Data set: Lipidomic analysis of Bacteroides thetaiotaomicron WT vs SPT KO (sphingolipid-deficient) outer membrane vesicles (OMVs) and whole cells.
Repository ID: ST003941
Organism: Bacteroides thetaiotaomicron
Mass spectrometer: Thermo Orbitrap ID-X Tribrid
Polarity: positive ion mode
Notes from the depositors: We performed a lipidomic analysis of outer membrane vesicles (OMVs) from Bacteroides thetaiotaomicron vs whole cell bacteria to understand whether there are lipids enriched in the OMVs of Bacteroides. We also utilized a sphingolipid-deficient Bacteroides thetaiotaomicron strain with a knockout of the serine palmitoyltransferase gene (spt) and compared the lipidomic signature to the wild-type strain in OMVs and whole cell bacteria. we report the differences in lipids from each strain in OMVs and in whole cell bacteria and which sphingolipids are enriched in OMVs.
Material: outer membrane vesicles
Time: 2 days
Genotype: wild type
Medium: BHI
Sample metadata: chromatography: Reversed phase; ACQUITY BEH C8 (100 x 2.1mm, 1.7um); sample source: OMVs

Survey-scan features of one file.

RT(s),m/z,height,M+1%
300,421.353,4.2e5,21
300,377.326,8.2e5,21
302,510.356,6.5e5,26
302,322.272,4.3e5,17
306,256.263,1.8e6,18
307,422.348,8.6e5,22
307,466.374,7.5e6,26
307,510.400,5.3e6,28
308,554.426,3.0e6,31
308,598.453,1.9e6,30
308,642.479,1.2e6,35
308,686.505,6.2e5,40
310,510.355,1.3e7,28
310,532.337,1.5e6,28
315,659.789,2.1e6,13
315,675.261,1.5e6,38
315,721.258,5.3e5,45
315,654.332,1.5e8,37
315,637.305,9.2e7,35
315,659.287,3.0e7,34
315,695.359,1.4e7,38
315,972.481,8.3e6,99
315,1290.630,4.0e6,87
315,656.810,3.1e6,73
315,977.437,2.3e6,129
315,1295.586,2.0e6,89
315,974.959,1.8e6,107
315,1291.132,1.2e6,57
315,654.834,1.1e6,24
315,696.343,8.7e5,47
315,1296.088,6.1e5,35
315,1331.657,5.4e5,73
315,668.347,5.3e5,32
315,581.243,5.1e5,31
315,989.565,1.3e6,59
316,353.266,1.0e6,21
316,354.337,5.3e5,29
316,376.319,4.5e5,25
316,628.500,4.3e5,40
317,584.473,6.8e5,31
